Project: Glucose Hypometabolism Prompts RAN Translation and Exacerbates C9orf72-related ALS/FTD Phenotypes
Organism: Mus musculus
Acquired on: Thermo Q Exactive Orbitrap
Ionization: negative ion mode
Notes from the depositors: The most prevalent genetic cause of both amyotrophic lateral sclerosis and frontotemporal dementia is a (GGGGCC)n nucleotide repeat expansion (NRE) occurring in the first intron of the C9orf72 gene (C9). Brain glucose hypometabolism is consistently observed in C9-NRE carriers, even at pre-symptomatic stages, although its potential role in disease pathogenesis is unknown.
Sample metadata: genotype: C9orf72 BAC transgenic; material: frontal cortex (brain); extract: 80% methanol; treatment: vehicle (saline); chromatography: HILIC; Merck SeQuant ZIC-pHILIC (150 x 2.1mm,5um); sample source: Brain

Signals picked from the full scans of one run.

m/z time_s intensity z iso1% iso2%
155.002 24 8.5e5 - - -
89.024 26 1.2e6 - - -
89.024 28 1.2e6 - - -
94.981 28 4.6e5 - - -
89.024 42 1.1e6 - - -
89.024 45 1.2e6 - - -
89.024 60 1.1e6 - - -
155.002 82 7.4e5 - - -
155.002 93 7.6e5 - - -
89.024 111 1.1e6 - - -
155.002 111 7.9e5 - - -
128.035 120 3.5e6 - - -
239.129 127 4.1e5 1 14 -
168.989 128 1.7e6 1 3 -
212.979 128 1.4e6 1 4 -
89.024 131 1.0e6 - - -
89.024 136 1.0e6 - - -
138.020 170 4.7e5 1 6 -
155.002 172 7.3e5 - - -
89.024 173 1.0e6 - - -
171.103 173 4.5e5 1 9 -
242.176 173 3.7e5 1 13 -
514.284 174 6.8e5 1 28 4
128.035 193 3.4e6 - - -
112.981 193 8.0e5 - - -
89.024 194 1.0e6 - - -
155.002 194 7.6e5 - - -
112.990 195 1.0e6 - - -
112.989 195 6.2e5 - - -
130.087 195 4.8e5 - - -
174.986 198 8.7e5 - - -
248.960 198 4.8e5 1 6 -
112.985 199 1.5e8 1 2 -
226.978 199 4.9e6 1 5 1
119.035 199 4.8e6 - - -
194.988 199 4.4e5 1 6 -
112.982 202 1.2e6 - - -
112.991 202 7.3e5 - - -
112.953 202 6.8e5 - - -
112.982 203 1.3e6 - - -
